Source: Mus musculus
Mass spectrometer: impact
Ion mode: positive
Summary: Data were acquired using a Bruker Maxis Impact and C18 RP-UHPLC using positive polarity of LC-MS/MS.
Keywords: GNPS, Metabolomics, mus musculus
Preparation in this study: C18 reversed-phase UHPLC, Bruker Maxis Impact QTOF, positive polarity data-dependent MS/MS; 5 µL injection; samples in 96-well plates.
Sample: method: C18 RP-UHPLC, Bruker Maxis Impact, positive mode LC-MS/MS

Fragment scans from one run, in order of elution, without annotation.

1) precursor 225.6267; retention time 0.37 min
# m/z|rel_int
175.1190|6
154.9412|4
142.0867|5
130.0488|10
121.0829|11
120.0801|100
112.0863|8
110.0705|6
103.0539|41
93.0695|3
91.0525|4
84.0436|11
70.0651|10

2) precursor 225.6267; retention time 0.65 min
# m/z|rel_int
181.0968|6
166.0846|5
127.0972|3
121.0828|11
120.0802|100
112.0853|11
103.0537|20
98.0621|4
91.0547|4
84.0440|14
70.0651|13

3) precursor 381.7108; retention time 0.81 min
# m/z|rel_int
240.1360|14
239.1488|10
239.1207|5
215.1405|20
211.1189|5
202.0841|4
181.0949|11
147.0446|11
146.0913|5
137.0762|6
136.0756|100
130.1027|4
129.1014|41
129.0646|5
119.0489|13
101.0697|5
91.0537|12
84.0802|5

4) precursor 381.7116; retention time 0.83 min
# m/z|rel_int
351.1718|4
343.2318|4
240.1338|9
240.0965|3
239.1549|7
215.1411|18
211.1187|8
181.0960|7
147.0435|6
137.0798|7
136.0751|100
133.0590|3
130.1049|4
129.1015|26
120.0804|7
119.0470|9
91.0559|9
84.0803|5

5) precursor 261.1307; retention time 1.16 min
# m/z|rel_int
261.1317|100
159.0919|10
149.0106|11
144.0811|7
131.0010|10
130.0647|5
86.0958|12

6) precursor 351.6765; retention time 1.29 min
# m/z|rel_int
165.0534|4
147.0444|7
141.0629|3
140.0707|5
137.0793|6
136.0742|100
129.1021|12
120.0816|4
119.0479|13
91.0553|7

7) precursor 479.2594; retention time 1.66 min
# m/z|rel_int
393.2209|3
293.1181|3
292.1607|4
265.1127|3
259.0908|5
230.1489|6
202.0843|4
181.0986|7
148.0586|5
147.0437|10
140.0734|3
137.0759|6
136.0753|100
129.1016|28
119.0477|4
91.0557|4

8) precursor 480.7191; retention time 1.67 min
# m/z|rel_int
293.1149|6
259.0950|4
241.0837|4
230.1462|9
202.1201|5
184.1089|4
181.0996|11
148.0617|4
147.0447|10
140.0708|5
137.0799|8
136.0756|100
130.0874|5
130.0499|5
129.1023|42
119.0471|5
102.0545|4
84.0815|5

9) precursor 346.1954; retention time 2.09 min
# m/z|rel_int
276.1325|10
270.1222|5
217.0969|7
206.1010|4
205.0975|37
200.0701|23
189.0723|7
188.0699|100
173.1078|10
170.0554|4
159.0891|5
156.0797|21
146.0595|18
144.0805|16
130.0655|7
129.1020|13
86.0968|4

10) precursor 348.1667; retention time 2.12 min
# m/z|rel_int
276.1328|8
270.1243|7
217.0967|9
205.0968|25
201.0753|7
200.0704|26
189.0744|12
188.0708|100
173.1070|7
159.0906|5
157.0814|5
156.0808|34
146.0595|18
144.0805|18
130.0652|9
129.1017|14
110.0695|5
84.0813|6

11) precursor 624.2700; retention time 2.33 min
# m/z|rel_int
622.0283|65
540.0058|7
437.2029|7
350.1344|5
275.1427|14
274.1395|100
256.1282|4
187.0715|6
185.0917|24
177.0865|14
159.0758|7
157.0965|12
137.0781|5
136.0751|58
70.0650|4

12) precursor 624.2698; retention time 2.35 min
# m/z|rel_int
622.0290|30
540.0058|3
437.2031|8
350.1347|5
275.1424|13
274.1396|100
256.1292|5
187.0712|8
185.0917|25
177.0866|16
159.0761|7
157.0969|12
137.0786|6
136.0751|63
70.0650|4

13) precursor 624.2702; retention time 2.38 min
# m/z|rel_int
622.0282|86
540.0059|9
477.9889|4
437.2029|8
350.1349|5
275.1429|13
274.1394|100
256.1290|5
187.0709|7
185.0917|25
177.0866|17
159.0759|8
157.0966|13
137.0780|6
136.0752|62
70.0649|5

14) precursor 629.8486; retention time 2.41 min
# m/z|rel_int
629.8488|42
513.2970|7
512.8017|12
495.3029|5
449.2565|6
448.7487|15
363.2016|6
240.1346|10
235.1076|6
207.1129|14
200.1398|28
169.0968|10
147.0746|6
141.1033|6
136.0756|25
130.1038|10
129.1016|100
84.0806|7

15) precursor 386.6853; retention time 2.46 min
# m/z|rel_int
380.2119|5
379.2094|33
245.1434|7
244.1404|69
228.1161|11
227.1135|100
209.1029|11
185.0950|10
182.0816|10
165.0539|23
157.0965|8
147.0433|5
137.0786|7
136.0753|76
123.0441|7
119.0488|9
115.0860|4
70.0650|7

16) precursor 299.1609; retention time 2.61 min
# m/z|rel_int
287.1499|19
286.1509|3
245.1282|4
228.1015|5
185.1029|5
166.0857|4
157.1076|7
140.0812|4
121.0833|9
120.0801|100
115.0859|3
112.0862|8
103.0536|18
84.0438|4
70.0650|6

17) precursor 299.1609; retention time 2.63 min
# m/z|rel_int
287.1500|17
245.1275|4
228.1017|5
185.1031|4
166.0858|4
157.1078|6
140.0809|4
121.0831|9
120.0801|100
115.0857|3
112.0861|8
103.0536|18
84.0441|4
70.0652|6

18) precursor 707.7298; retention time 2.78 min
# m/z|rel_int
707.7290|48
702.0555|30
658.7079|33
647.8930|32
647.3890|80
646.8889|100
632.8898|27
583.0033|44
582.6691|42
550.3156|43
549.9804|73
549.6465|67
519.3146|47
355.1616|52
262.1034|86
245.0765|53
228.0505|32
226.1183|38

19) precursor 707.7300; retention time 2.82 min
# m/z|rel_int
707.7307|48
702.0547|28
658.7088|27
647.8910|32
647.3895|77
646.8891|100
632.8907|29
583.0031|42
582.6700|40
550.3145|36
549.9801|65
549.6458|68
519.3156|48
355.1613|55
262.1035|80
245.0773|50
228.0506|31
226.1189|41

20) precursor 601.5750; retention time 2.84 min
# m/z|rel_int
601.5750|6
471.2918|5
407.2291|14
315.2028|5
310.1767|10
297.1927|5
266.1610|8
231.1239|6
227.1573|5
226.1549|35
217.1346|7
216.1342|20
157.0971|8
136.0751|6
130.1044|7
129.1016|100
110.0706|6
84.0807|8

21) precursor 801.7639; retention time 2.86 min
# m/z|rel_int
801.7640|100
741.7392|5
741.4064|8
741.0703|6
471.2935|15
453.2828|5
423.2251|5
408.2323|8
407.2293|31
310.1763|12
292.1293|7
227.1581|6
226.1552|52
217.1357|6
216.1340|27
157.0969|9
136.0753|6
129.1017|62

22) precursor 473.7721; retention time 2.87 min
# m/z|rel_int
399.2610|9
292.1294|9
268.1668|9
240.1347|12
239.1502|10
203.1390|7
202.0863|3
197.1285|12
181.0970|19
169.1333|20
147.0437|9
146.0920|4
137.0785|10
136.0752|100
132.1013|9
129.1017|21
119.0486|7
91.0539|4

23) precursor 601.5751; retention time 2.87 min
# m/z|rel_int
601.5753|6
471.2925|5
407.2292|16
315.2022|5
310.1761|10
297.1924|5
266.1615|7
231.1246|7
227.1576|5
226.1549|35
217.1346|7
216.1341|18
157.0970|9
136.0754|6
130.1051|7
129.1018|100
110.0708|6
84.0803|8

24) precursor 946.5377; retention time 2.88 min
# m/z|rel_int
946.5367|100
815.4423|6
744.4052|5
549.2847|3
548.2834|12
527.3552|7
423.2241|4
421.1917|4
420.1885|18
399.2607|7
293.1326|4
292.1292|19
257.1608|18
240.1344|11
239.1501|9
181.0967|4
136.0750|7
129.1015|4

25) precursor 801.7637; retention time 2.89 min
# m/z|rel_int
801.7632|100
741.7388|7
741.4058|6
741.0720|6
471.2915|19
453.2818|6
408.2323|10
407.2291|37
372.2253|6
310.1765|13
266.1613|6
227.1577|8
226.1551|57
217.1348|8
216.1343|34
157.0970|10
130.1051|7
129.1017|71

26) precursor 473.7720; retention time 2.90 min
# m/z|rel_int
399.2609|7
292.1289|7
268.1664|8
240.1345|11
239.1501|10
203.1389|6
202.0866|4
197.1286|12
181.0970|18
169.1334|20
147.0437|9
137.0784|9
136.0751|100
132.1013|9
129.1019|22
119.0484|7
91.0540|4
86.0961|4

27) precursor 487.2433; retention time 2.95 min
# m/z|rel_int
407.1933|12
404.2296|6
390.1666|12
293.1156|7
292.1294|13
240.1349|7
239.1503|6
226.1188|11
182.0814|7
181.0969|14
165.0546|6
147.0437|11
137.0786|10
136.0753|100
129.1019|21
120.0803|6
119.0488|9
115.0861|4

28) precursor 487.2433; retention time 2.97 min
# m/z|rel_int
407.1934|11
404.2299|6
390.1669|11
293.1152|7
292.1296|13
240.1345|8
239.1507|6
226.1187|12
198.1238|5
182.0816|7
181.0972|14
165.0544|6
147.0436|10
137.0784|10
136.0753|100
129.1018|33
120.0802|6
119.0488|9

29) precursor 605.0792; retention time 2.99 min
# m/z|rel_int
471.2946|5
407.2296|12
315.2035|5
310.1765|8
297.1912|4
266.1619|7
231.1239|8
227.1575|5
226.1550|34
217.1337|7
216.1345|19
157.0966|8
136.0749|7
130.1045|9
129.1019|100
110.0702|6
84.0805|9
70.0652|4

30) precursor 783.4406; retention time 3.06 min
# m/z|rel_int
783.4399|100
778.0999|20
777.7654|29
777.4330|24
740.0720|29
739.7388|31
701.7267|23
647.3904|43
646.8896|57
583.0037|19
582.6696|22
550.3145|21
549.9819|38
549.6469|38
519.3156|25
355.1618|28
246.1455|26
244.0929|25

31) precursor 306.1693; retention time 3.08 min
# m/z|rel_int
304.1769|4
287.1509|18
245.1293|4
228.1018|4
185.1036|4
180.1026|4
157.1080|6
140.0807|4
121.0842|9
120.0805|100
112.0869|7
103.0538|15
84.0444|4
70.0650|4

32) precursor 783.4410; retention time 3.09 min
# m/z|rel_int
783.4410|100
778.1001|21
777.7661|29
777.4330|24
740.0716|30
739.7390|31
701.7267|21
701.3929|22
647.3915|44
646.8896|67
583.0038|23
582.6702|26
549.9813|42
549.6473|43
519.3156|25
355.1617|30
246.1453|25
244.0928|25

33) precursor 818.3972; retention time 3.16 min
# m/z|rel_int
818.3976|100
671.3431|8
622.2749|14
570.2946|8
494.2352|23
493.2320|82
475.2213|13
457.2106|6
423.2263|6
396.1786|8
346.1779|12
326.1728|30
249.1109|17
245.1296|18
217.1346|13
197.1294|17
169.1342|16
120.0810|6

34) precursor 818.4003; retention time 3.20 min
# m/z|rel_int
818.3999|95
815.3881|7
671.3435|7
622.2773|16
495.2377|7
494.2369|26
493.2339|100
475.2230|16
423.2272|8
396.1789|11
346.1791|16
326.1744|38
249.1116|23
245.1298|23
217.1353|21
197.1299|29
169.1343|21
120.0819|8

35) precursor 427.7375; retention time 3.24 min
# m/z|rel_int
405.2503|14
404.2476|59
387.2207|11
285.1719|47
268.1449|13
257.1764|31
242.1536|8
240.1494|28
197.1316|10
157.1111|34
137.0808|10
136.0775|100
132.1041|14
120.0823|45
119.0513|9
112.0884|15
86.0979|11
84.0456|12

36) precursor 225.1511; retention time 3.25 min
# m/z|rel_int
200.1125|5
194.1200|5
185.1062|6
180.1053|6
143.0829|3
121.0862|8
121.0662|10
120.0824|100
115.0884|3
112.0885|18
103.0560|19
98.0613|4
91.0560|5
86.0974|9
70.0665|23

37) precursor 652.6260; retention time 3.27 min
# m/z|rel_int
643.3934|41
632.3897|19
530.3060|35
524.3329|20
425.2630|27
370.7278|19
354.2227|33
226.1242|51
216.1391|34
216.1032|38
200.1079|32
198.1289|19
183.1534|18
169.1381|21
147.0797|100
130.0527|93
129.1049|46
70.0669|19

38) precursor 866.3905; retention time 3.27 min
# m/z|rel_int
866.3895|15
681.3239|5
680.3201|11
663.2980|7
662.2947|18
519.2584|5
518.2563|29
517.2535|100
499.2371|6
350.1433|8
314.1610|5
313.1584|30
285.1625|8
242.1193|10
224.1083|4
205.1021|7
185.0962|5
136.0784|15

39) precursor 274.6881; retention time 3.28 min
# m/z|rel_int
271.1846|16
263.1459|24
262.1610|13
253.1724|59
211.1493|14
194.1218|15
185.1085|27
175.1226|71
158.0954|23
156.1171|15
143.0865|12
120.0825|37
116.0738|19
115.0898|18
112.0891|35
95.0621|13
86.0992|100
70.0665|20

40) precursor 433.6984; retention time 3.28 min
# m/z|rel_int
285.1624|9
242.1186|19
224.1086|20
205.1012|16
189.0776|13
188.0748|93
185.0964|13
167.0853|14
159.0940|36
157.1009|10
147.0472|12
146.0631|34
137.0824|9
136.0785|100
132.0832|10
130.0674|9
120.0823|8
70.0667|6

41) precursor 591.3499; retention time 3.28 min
# m/z|rel_int
550.3265|41
549.9943|64
549.6595|49
519.3278|100
491.3316|42
488.8138|43
431.9400|42
355.1697|71
251.1608|40
243.1403|56
231.1292|82
226.1237|85
215.1443|55
156.0803|65
129.1053|45
116.0729|55
110.0736|80
86.0979|79

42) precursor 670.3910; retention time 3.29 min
# m/z|rel_int
643.3983|90
632.8977|35
632.3954|47
627.3666|31
530.3110|77
524.3368|40
425.2664|47
370.7313|40
354.2252|64
226.1258|81
218.1201|47
216.1412|58
216.1049|74
201.0936|100
200.1093|96
198.1305|35
129.1059|75
101.0739|35

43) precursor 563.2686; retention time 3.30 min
# m/z|rel_int
330.1638|7
329.1605|35
311.1491|3
283.1535|11
236.1182|4
235.1153|29
208.1226|9
207.1196|71
182.0870|17
165.0600|4
137.0829|7
136.0796|81
121.0875|9
120.0842|100

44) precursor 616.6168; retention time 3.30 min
# m/z|rel_int
525.3498|18
524.3360|21
497.2623|18
428.3004|33
425.2669|25
369.2615|19
354.2249|27
315.2134|42
297.2026|24
226.1264|38
218.1204|19
216.1414|56
201.0934|42
200.1093|45
198.1301|20
183.1549|19
169.1392|23
129.1059|100

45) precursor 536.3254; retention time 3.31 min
# m/z|rel_int
405.2271|20
295.1745|32
247.1155|20
242.1579|73
226.1620|23
225.1306|27
217.1412|13
216.1410|21
214.1620|13
208.1035|22
148.0647|21
136.0796|86
131.1216|71
129.1059|100
120.0841|61
86.0990|39
84.0834|13
84.0467|13

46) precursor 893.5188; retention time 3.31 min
# m/z|rel_int
893.5186|100
840.5300|9
839.5272|23
682.9331|11
682.4324|26
681.9312|35
643.3990|26
633.3981|9
632.8964|21
632.3954|31
530.3116|23
524.3368|14
425.2643|11
354.2257|22
226.1255|15
216.1410|16
216.1049|18
129.1060|15

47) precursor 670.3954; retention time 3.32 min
# m/z|rel_int
643.4019|82
632.3988|41
530.3143|72
524.3397|35
425.2685|50
370.7339|37
354.2273|64
226.1272|86
218.1214|46
216.1427|62
216.1065|76
201.0948|99
200.1107|100
198.1316|33
129.1069|89
101.0743|34
84.0477|33
70.0680|33

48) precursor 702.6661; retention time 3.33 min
# m/z|rel_int
643.4023|11
631.3666|11
524.3400|22
470.7956|11
425.2681|24
354.2280|32
226.1272|38
216.1426|11
216.1059|13
201.1309|29
198.1316|13
183.1559|13
173.1349|69
147.0815|100
130.0544|85
129.1067|23
84.0475|11
70.0679|12

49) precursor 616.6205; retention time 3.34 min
# m/z|rel_int
540.0248|31
315.2151|20
227.1235|20
226.1280|41
216.1426|25
200.1105|15
198.1307|15
169.1402|16
156.0832|15
136.0806|26
129.1065|100
120.0852|19
115.0909|17
110.0752|37
86.0994|32
84.0841|18
84.0482|17
70.0679|14

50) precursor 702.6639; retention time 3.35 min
# m/z|rel_int
643.3994|11
524.3374|21
480.2373|11
470.7939|12
425.2664|26
354.2269|33
226.1265|42
216.1420|13
216.1055|15
201.1302|30
198.1308|14
183.1552|14
173.1343|73
169.1391|11
147.0811|100
130.0539|86
129.1063|26
70.0676|14

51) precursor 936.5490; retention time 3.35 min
# m/z|rel_int
936.5479|100
843.5242|11
782.9972|11
782.4955|23
781.9944|27
733.4607|8
732.9598|17
732.4582|23
730.4352|10
524.3378|12
515.3007|23
425.2661|10
354.2261|18
226.1263|13
201.1302|9
173.1344|13
147.0809|6
129.1062|7

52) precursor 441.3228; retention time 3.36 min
# m/z|rel_int
284.1498|10
249.1070|9
239.1592|9
233.1375|9
231.1766|10
226.1621|10
211.1513|41
184.1602|10
183.1551|100
173.1350|11
159.0968|12
136.0797|59
129.1060|61
119.0529|9
110.0751|19
86.0991|30
84.0838|19
70.0678|15

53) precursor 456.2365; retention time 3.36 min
# m/z|rel_int
253.1736|10
226.1629|14
200.1460|8
197.1717|11
185.0981|9
167.0882|12
166.0920|29
156.0813|21
136.0801|25
130.1099|11
129.1063|100
120.0846|62
110.0750|54
86.0993|18
84.0838|28
84.0475|7
72.0829|8
70.0681|10

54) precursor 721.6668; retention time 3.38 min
# m/z|rel_int
706.3758|22
524.3301|32
470.7868|19
425.2608|37
354.2213|50
226.1233|59
218.1180|42
216.1025|19
201.1270|38
201.0912|77
200.1068|75
198.1279|19
173.1317|100
169.1368|19
129.1044|36
101.0726|31
84.0459|26
70.0666|22

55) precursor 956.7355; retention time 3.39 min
# m/z|rel_int
920.0026|18
843.5123|43
782.9876|33
782.4860|74
781.9846|100
733.4519|23
732.9501|55
732.4481|81
730.4256|36
524.3308|36
503.2573|17
425.2599|33
354.2217|54
243.1410|20
226.1236|39
201.1273|27
173.1322|39
129.1046|20

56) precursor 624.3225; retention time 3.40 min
# m/z|rel_int
622.0341|100
558.0209|4
540.0109|11
477.9931|4
245.1310|3
245.0786|11
219.1357|8
217.1355|4
217.0833|9
173.1296|3
132.1027|7
129.1028|3
101.0712|3
86.0967|5

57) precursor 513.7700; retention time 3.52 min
# m/z|rel_int
423.2326|18
366.2115|15
365.2150|17
338.2252|7
337.2209|27
252.1329|14
245.1266|15
235.1425|22
218.1348|7
217.1317|43
183.1472|16
156.0756|57
155.0805|27
137.0773|9
136.0739|100
120.0788|10
110.0697|13
70.0652|9

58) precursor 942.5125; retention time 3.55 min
# m/z|rel_int
942.5122|100
839.4991|20
682.9113|14
682.4100|31
681.9102|38
644.3794|10
643.3755|25
632.8766|23
632.3746|30
530.2943|26
524.3192|16
425.2492|9
354.2133|22
303.1299|15
226.1181|17
216.1342|16
216.0982|20
129.1019|16

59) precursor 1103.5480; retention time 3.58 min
# m/z|rel_int
1103.5475|42
922.4720|5
794.4123|5
778.4214|4
777.4169|10
693.3644|3
680.3544|8
679.3519|37
678.3490|100
661.3326|4
660.3383|7
636.3422|4
497.2746|9
426.2045|6
369.2155|7
327.1357|11
299.1410|5
268.1672|5

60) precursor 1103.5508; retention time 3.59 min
# m/z|rel_int
1103.5498|35
922.4741|5
794.4147|5
778.4202|4
777.4191|10
680.3560|8
679.3535|37
678.3505|100
661.3344|4
660.3407|7
636.3447|4
497.2751|10
426.2057|6
369.2162|8
351.2059|4
327.1362|12
299.1408|6
268.1677|5

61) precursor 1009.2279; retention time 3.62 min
# m/z|rel_int
1009.2272|100
954.1999|5
843.5032|9
782.9777|12
782.4757|25
781.9745|30
733.4421|7
732.9410|14
732.4391|20
730.4165|8
524.3246|9
425.2554|7
358.2014|5
354.2172|14
226.1204|10
201.1253|8
173.1299|9
129.1029|5

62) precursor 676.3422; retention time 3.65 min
# m/z|rel_int
492.2186|6
467.2706|7
349.1983|6
348.1960|30
330.1562|6
329.1537|29
311.1429|15
284.1510|7
283.1475|35
226.1206|6
185.1303|27
182.0827|15
165.0562|5
157.1348|11
137.0798|9
136.0767|100
120.0816|24
86.0971|7

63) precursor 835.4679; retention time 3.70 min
# m/z|rel_int
835.4679|100
705.3724|11
704.3707|24
576.3112|30
548.3157|14
463.2256|20
447.2665|17
419.2713|16
389.2086|18
372.1857|11
371.1978|21
335.1839|14
334.1810|65
260.1639|21
243.1374|26
242.1531|13
240.1009|14
136.0770|46

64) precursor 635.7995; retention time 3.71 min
# m/z|rel_int
591.2853|9
520.2471|7
517.2474|23
313.1547|19
300.1610|8
292.1323|28
285.1601|9
276.1371|13
242.1160|14
224.1063|9
206.1023|8
205.0999|46
189.0764|13
188.0730|100
181.0991|18
159.0936|26
146.0614|12
136.0768|49

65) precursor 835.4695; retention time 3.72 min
# m/z|rel_int
835.4687|100
705.3729|13
704.3723|27
576.3118|35
548.3168|16
463.2258|25
447.2669|22
419.2717|21
389.2088|23
371.1982|30
335.1844|19
334.1815|95
260.1642|30
258.1120|16
243.1378|40
242.1536|19
240.1014|20
136.0772|75

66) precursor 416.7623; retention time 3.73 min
# m/z|rel_int
415.2440|20
414.2422|82
302.1594|18
301.1576|73
271.1810|22
243.1376|14
193.0999|19
188.0701|12
177.1050|16
171.1156|15
159.0924|13
157.1004|12
136.0775|100
132.1031|16
129.1045|25
120.0821|42
86.0978|36
84.0448|13

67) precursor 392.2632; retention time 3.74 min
# m/z|rel_int
245.1908|7
234.1727|3
233.1696|26
121.0859|12
120.0829|100
103.0559|4
86.0979|21

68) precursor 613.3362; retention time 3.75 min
# m/z|rel_int
507.2766|6
326.1783|18
262.1096|7
247.1481|37
245.1339|16
240.1382|7
227.1071|38
220.1571|12
219.1534|81
217.1377|37
199.1117|16
186.1276|10
169.1002|21
141.1046|17
129.1037|16
121.0860|11
120.0826|100
70.0665|8

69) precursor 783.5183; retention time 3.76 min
# m/z|rel_int
393.2659|11
392.2627|43
350.1776|6
262.1681|16
261.1650|89
246.1937|3
245.1910|24
234.1726|16
233.1695|100
120.0826|23
86.0978|4

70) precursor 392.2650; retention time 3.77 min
# m/z|rel_int
245.1924|6
233.1708|19
121.0865|10
120.0834|100
103.0563|3
86.0984|18

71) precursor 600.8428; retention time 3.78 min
# m/z|rel_int
600.8431|48
427.2299|24
330.1747|26
315.1509|27
314.1421|58
296.1308|28
243.1399|29
240.1393|41
217.0872|42
185.0970|53
167.0847|32
157.1013|49
136.0781|29
129.1050|100
120.0831|41
110.0727|31
86.0984|69
70.0670|28

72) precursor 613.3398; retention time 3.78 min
# m/z|rel_int
521.3047|19
520.3007|77
337.2334|23
326.1805|21
300.1987|32
247.1508|29
245.1337|32
227.1077|34
219.1538|56
217.1387|54
201.1283|96
199.1124|20
173.1327|70
169.1000|25
156.0805|34
136.0788|40
129.1053|29
120.0834|100

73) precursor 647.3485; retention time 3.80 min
# m/z|rel_int
638.3376|23
637.8383|26
472.2527|27
444.2557|27
373.1813|34
243.1402|89
242.1551|50
226.1236|33
197.1331|39
159.0947|83
136.0784|73
132.1048|42
129.1050|100
102.0566|24
101.0733|30
86.0981|65
84.0824|38
84.0457|37

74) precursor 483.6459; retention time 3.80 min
# m/z|rel_int
407.7709|8
394.2748|9
393.7752|14
339.2102|14
211.1491|14
200.1441|9
197.1696|13
183.1532|28
137.0814|9
136.0781|100
132.1040|18
129.1048|44
120.0833|7
119.0517|9
101.0725|10
86.0976|20
84.0828|17
84.0465|9
